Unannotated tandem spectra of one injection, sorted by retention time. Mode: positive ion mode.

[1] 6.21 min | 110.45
1. 58.0644 | 100
2. 59.0721 | 21
3. 62.9277 | 6
4. 65.0375 | 5

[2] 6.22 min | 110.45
1. 58.0644 | 100
2. 59.0710 | 26
3. 62.9277 | 7
4. 65.0364 | 7

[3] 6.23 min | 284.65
1. 134.0917 | 8
2. 147.0898 | 100
3. 148.0908 | 13
4. 148.0943 | 15
5. 148.0994 | 6
6. 149.0182 | 6
7. 149.0233 | 7
8. 201.0427 | 6
9. 266.9973 | 6
10. 283.1065 | 6

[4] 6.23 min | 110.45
1. 58.0644 | 100
2. 59.0721 | 22
3. 62.9277 | 6
4. 65.0376 | 4

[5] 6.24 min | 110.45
1. 58.0644 | 100
2. 59.0710 | 21
3. 59.0732 | 22
4. 62.9277 | 6
5. 65.0376 | 5

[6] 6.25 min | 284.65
1. 57.0325 | 8
2. 147.0813 | 20
3. 147.0881 | 100
4. 148.0943 | 13
5. 201.0428 | 10
6. 201.0488 | 9
7. 250.9662 | 11
8. 279.0891 | 7
9. 279.0961 | 8
10. 282.2240 | 9

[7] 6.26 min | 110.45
1. 58.0644 | 100
2. 59.0710 | 24
3. 62.9277 | 6
4. 65.0364 | 5
5. 93.0436 | 5

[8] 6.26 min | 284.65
1. 132.0643 | 9
2. 134.0918 | 10
3. 147.0898 | 100
4. 148.0926 | 12
5. 148.0960 | 12
6. 164.9161 | 9
7. 164.9197 | 9
8. 177.0626 | 12
9. 201.0468 | 15
10. 239.0769 | 9

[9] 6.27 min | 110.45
1. 58.0644 | 100
2. 59.0721 | 24
3. 62.9277 | 6
4. 65.0376 | 5

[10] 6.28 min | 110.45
1. 58.0644 | 100
2. 59.0721 | 28
3. 62.9277 | 7
4. 65.0364 | 6

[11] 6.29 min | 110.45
1. 58.0644 | 100
2. 59.0721 | 24
3. 62.9288 | 6
4. 65.0387 | 4

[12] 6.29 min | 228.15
1. 55.0516 | 57
2. 55.0536 | 64
3. 58.0644 | 74
4. 77.0373 | 92
5. 79.0550 | 63
6. 91.0529 | 92
7. 93.0666 | 76
8. 93.0693 | 100
9. 111.0397 | 58
10. 111.0427 | 77

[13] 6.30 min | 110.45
1. 58.0643 | 100
2. 59.0721 | 29
3. 62.9288 | 8
4. 77.0373 | 4

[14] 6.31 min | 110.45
1. 58.0643 | 100
2. 59.0721 | 20
3. 62.9277 | 8
4. 65.0375 | 6
5. 77.0373 | 5
6. 93.0435 | 4

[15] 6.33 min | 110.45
1. 58.0644 | 100
2. 59.0721 | 25
3. 62.9277 | 8
4. 65.0375 | 4
5. 93.0422 | 4

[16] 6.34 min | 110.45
1. 58.0644 | 100
2. 59.0721 | 23
3. 62.9277 | 7
4. 65.0375 | 5
5. 77.0373 | 5
6. 93.0435 | 5

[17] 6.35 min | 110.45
1. 58.0644 | 100
2. 59.0721 | 25
3. 62.9288 | 8
4. 65.0375 | 5

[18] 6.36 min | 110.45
1. 58.0644 | 100
2. 59.0721 | 22
3. 62.9288 | 9

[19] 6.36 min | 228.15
1. 55.0536 | 49
2. 56.0487 | 60
3. 77.0361 | 76
4. 79.0525 | 77
5. 83.0574 | 99
6. 83.0600 | 100
7. 91.0529 | 59
8. 93.0693 | 97
9. 104.0470 | 74
10. 155.0712 | 41

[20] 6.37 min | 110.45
1. 58.0644 | 100
2. 59.0721 | 20
3. 62.9266 | 10
4. 65.0376 | 5

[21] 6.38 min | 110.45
1. 58.0644 | 100
2. 59.0710 | 27
3. 62.9277 | 9
4. 65.0376 | 5
5. 93.0436 | 6

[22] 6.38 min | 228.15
1. 56.0487 | 47
2. 77.0373 | 32
3. 83.0587 | 100
4. 91.0530 | 25
5. 93.0680 | 35
6. 104.0470 | 75
7. 107.0482 | 16
8. 159.0897 | 24
9. 159.0932 | 16
10. 204.1118 | 26

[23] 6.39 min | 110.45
1. 58.0644 | 100
2. 59.0732 | 22
3. 62.9277 | 8
4. 65.0364 | 5
5. 65.0387 | 4
6. 93.0436 | 5

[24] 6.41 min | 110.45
1. 58.0644 | 100
2. 59.0732 | 18
3. 62.9266 | 8
4. 65.0376 | 4
5. 93.0422 | 5

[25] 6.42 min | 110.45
1. 58.0644 | 100
2. 59.0678 | 6
3. 59.0710 | 26
4. 62.9277 | 11
5. 64.9244 | 4
6. 65.0386 | 5
7. 93.0422 | 5

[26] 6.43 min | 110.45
1. 58.0644 | 100
2. 59.0710 | 27
3. 62.9277 | 12
4. 65.0364 | 6
5. 93.0422 | 5

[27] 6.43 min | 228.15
1. 56.0487 | 44
2. 77.0373 | 14
3. 83.0586 | 100
4. 91.0529 | 7
5. 93.0679 | 8
6. 94.0646 | 9
7. 104.0484 | 68
8. 159.0896 | 16
9. 187.0839 | 7
10. 204.1117 | 27

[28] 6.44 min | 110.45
1. 58.0644 | 100
2. 59.0721 | 27
3. 62.9266 | 13
4. 65.0375 | 7
5. 77.0348 | 5
6. 93.0435 | 5

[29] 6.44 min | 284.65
1. 58.0622 | 68
2. 58.0644 | 59
3. 58.0665 | 61
4. 147.0931 | 60
5. 201.0487 | 57
6. 202.0871 | 57
7. 267.0041 | 54
8. 279.0889 | 56
9. 279.0983 | 100
10. 281.1447 | 61

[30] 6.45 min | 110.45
1. 58.0644 | 100
2. 59.0710 | 20
3. 59.0732 | 20
4. 62.9277 | 13
5. 65.0364 | 4
6. 65.0387 | 4

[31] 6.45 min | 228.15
1. 56.0487 | 65
2. 77.0348 | 10
3. 77.0373 | 19
4. 83.0587 | 100
5. 94.0632 | 9
6. 104.0484 | 83
7. 159.0878 | 17
8. 159.0914 | 19
9. 187.0820 | 8
10. 204.1117 | 29

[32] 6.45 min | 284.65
1. 58.0633 | 100
2. 58.0665 | 57
3. 100.0734 | 40
4. 147.0897 | 63
5. 164.9196 | 39
6. 173.0932 | 44
7. 201.0487 | 51
8. 230.1877 | 40
9. 279.0912 | 41
10. 279.0959 | 46

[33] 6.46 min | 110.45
1. 57.0674 | 4
2. 58.0644 | 100
3. 59.0721 | 23
4. 62.9266 | 11
5. 65.0375 | 5
6. 77.0361 | 4
7. 93.0422 | 7

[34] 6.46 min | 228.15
1. 56.0487 | 65
2. 77.0373 | 19
3. 83.0587 | 100
4. 93.0679 | 7
5. 94.0632 | 9
6. 104.0484 | 81
7. 159.0896 | 17
8. 187.0840 | 7
9. 187.0897 | 6
10. 204.1137 | 24

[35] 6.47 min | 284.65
1. 58.0654 | 100
2. 134.0933 | 54
3. 164.9160 | 47
4. 177.0663 | 45
5. 201.0447 | 50
6. 230.1835 | 58
7. 230.1878 | 57
8. 230.1920 | 73
9. 282.2215 | 54
10. 282.2238 | 54

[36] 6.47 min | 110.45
1. 58.0644 | 100
2. 59.0710 | 25
3. 62.9277 | 15
4. 65.0375 | 6
5. 77.0373 | 5
6. 93.0435 | 5

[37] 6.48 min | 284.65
1. 58.0601 | 23
2. 58.0622 | 100
3. 58.0644 | 83
4. 58.0686 | 19
5. 147.0880 | 23
6. 177.0626 | 22
7. 230.1878 | 45
8. 230.1942 | 40
9. 279.0866 | 43
10. 281.1400 | 25

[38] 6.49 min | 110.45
1. 58.0644 | 100
2. 59.0721 | 24
3. 62.9277 | 12
4. 65.0353 | 5
5. 93.0436 | 5

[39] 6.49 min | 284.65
1. 58.0623 | 100
2. 58.0644 | 72
3. 100.0720 | 20
4. 134.0934 | 20
5. 164.9216 | 20
6. 230.1794 | 27
7. 230.1836 | 43
8. 230.1900 | 33
9. 279.1594 | 20
10. 281.1449 | 21

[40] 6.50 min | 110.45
1. 58.0644 | 100
2. 59.0721 | 27
3. 62.9277 | 16
4. 65.0376 | 6
5. 77.0373 | 6
6. 93.0422 | 5

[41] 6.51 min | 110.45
1. 58.0644 | 100
2. 59.0700 | 20
3. 59.0722 | 23
4. 62.9277 | 14
5. 64.9256 | 4
6. 65.0376 | 6
7. 93.0436 | 5

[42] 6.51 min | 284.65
1. 57.0325 | 18
2. 58.0634 | 100
3. 149.0184 | 14
4. 201.0430 | 16
5. 230.1774 | 22
6. 230.1880 | 70
7. 230.1966 | 33
8. 231.1902 | 15
9. 231.1944 | 14
10. 279.0916 | 19

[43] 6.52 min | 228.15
1. 56.0477 | 74
2. 77.0374 | 23
3. 83.0588 | 100
4. 93.0680 | 12
5. 93.0707 | 10
6. 104.0486 | 81
7. 159.0898 | 22
8. 159.0933 | 15
9. 204.1100 | 26
10. 214.0946 | 12

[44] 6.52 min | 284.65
1. 58.0634 | 100
2. 58.0676 | 26
3. 230.1795 | 17
4. 230.1838 | 48
5. 230.1902 | 73
6. 230.2029 | 15
7. 231.1923 | 18
8. 231.1966 | 21
9. 281.1357 | 11
10. 282.2195 | 11

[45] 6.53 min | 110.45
1. 58.0644 | 100
2. 59.0710 | 22
3. 59.0732 | 22
4. 62.9277 | 17
5. 65.0375 | 5
6. 77.0373 | 5
7. 93.0422 | 4

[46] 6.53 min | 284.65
1. 58.0644 | 100
2. 58.0665 | 84
3. 192.0999 | 17
4. 230.1857 | 75
5. 230.1899 | 88
6. 230.1942 | 84
7. 230.2006 | 16
8. 231.1921 | 22
9. 279.0890 | 16
10. 279.0937 | 18

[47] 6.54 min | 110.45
1. 58.0644 | 100
2. 59.0710 | 27
3. 62.9277 | 17
4. 64.9244 | 4
5. 65.0353 | 6
6. 65.0387 | 4
7. 77.0361 | 4
8. 93.0422 | 5

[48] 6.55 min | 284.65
1. 58.0612 | 46
2. 58.0633 | 100
3. 201.0428 | 20
4. 230.1793 | 23
5. 230.1835 | 48
6. 230.1878 | 79
7. 231.1921 | 17
8. 231.1963 | 15
9. 250.9661 | 12
10. 279.0890 | 13

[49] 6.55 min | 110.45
1. 58.0644 | 100
2. 59.0710 | 25
3. 62.9277 | 19
4. 65.0364 | 6
5. 93.0422 | 4

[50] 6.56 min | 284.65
1. 58.0633 | 100
2. 58.0676 | 32
3. 201.0409 | 18
4. 201.0449 | 15
5. 230.1773 | 21
6. 230.1837 | 66
7. 230.1900 | 68
8. 230.1986 | 22
9. 279.0844 | 15
10. 281.1355 | 21

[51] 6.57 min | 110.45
1. 58.0644 | 100
2. 59.0710 | 24
3. 62.9266 | 18
4. 62.9288 | 17
5. 64.9255 | 5
6. 65.0364 | 6
7. 77.0373 | 5
8. 93.0436 | 5

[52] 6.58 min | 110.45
1. 55.0516 | 4
2. 58.0633 | 100
3. 59.0721 | 32
4. 62.9277 | 21
5. 64.9256 | 6
6. 65.0376 | 7
7. 77.0374 | 4
8. 93.0436 | 6

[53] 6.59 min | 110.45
1. 58.0644 | 100
2. 59.0711 | 25
3. 62.9277 | 17
4. 64.9256 | 4
5. 65.0376 | 7
6. 77.0361 | 5
7. 77.0386 | 6
8. 93.0436 | 4

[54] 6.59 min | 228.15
1. 56.0487 | 100
2. 77.0374 | 45
3. 83.0587 | 80
4. 91.0530 | 22
5. 93.0680 | 39
6. 104.0457 | 59
7. 104.0485 | 72
8. 105.0677 | 31
9. 204.1119 | 24
10. 214.0946 | 23

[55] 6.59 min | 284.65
1. 58.0633 | 100
2. 58.0687 | 23
3. 164.9270 | 17
4. 187.0745 | 16
5. 201.0489 | 16
6. 230.1858 | 35
7. 230.1944 | 43
8. 230.2007 | 21
9. 250.9685 | 17
10. 279.0938 | 18

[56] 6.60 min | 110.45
1. 58.0644 | 100
2. 59.0711 | 27
3. 62.9266 | 25
4. 64.9244 | 5
5. 65.0376 | 9
6. 77.0374 | 6
7. 91.0530 | 5
8. 93.0436 | 4

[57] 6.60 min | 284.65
1. 58.0623 | 98
2. 58.0644 | 100
3. 129.0696 | 32
4. 134.0935 | 33
5. 143.0842 | 27
6. 230.1838 | 72
7. 230.1902 | 62
8. 279.1666 | 30
9. 281.1286 | 39
10. 281.1404 | 37

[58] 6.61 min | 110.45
1. 58.0644 | 100
2. 59.0721 | 23
3. 62.9277 | 20
4. 64.9233 | 4
5. 65.0353 | 4
6. 65.0387 | 6
7. 77.0374 | 5
8. 93.0409 | 4

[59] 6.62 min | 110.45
1. 55.0526 | 4
2. 58.0644 | 100
3. 59.0721 | 27
4. 62.9277 | 24
5. 64.9244 | 6
6. 65.0364 | 7
7. 77.0349 | 5
8. 77.0373 | 5

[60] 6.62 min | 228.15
1. 56.0487 | 100
2. 77.0349 | 48
3. 77.0373 | 69
4. 83.0587 | 67
5. 91.0516 | 49
6. 93.0666 | 54
7. 93.0693 | 41
8. 104.0456 | 59
9. 104.0485 | 83
10. 105.0676 | 41

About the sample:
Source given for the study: Water
Material: river water passive sampler extract
Method: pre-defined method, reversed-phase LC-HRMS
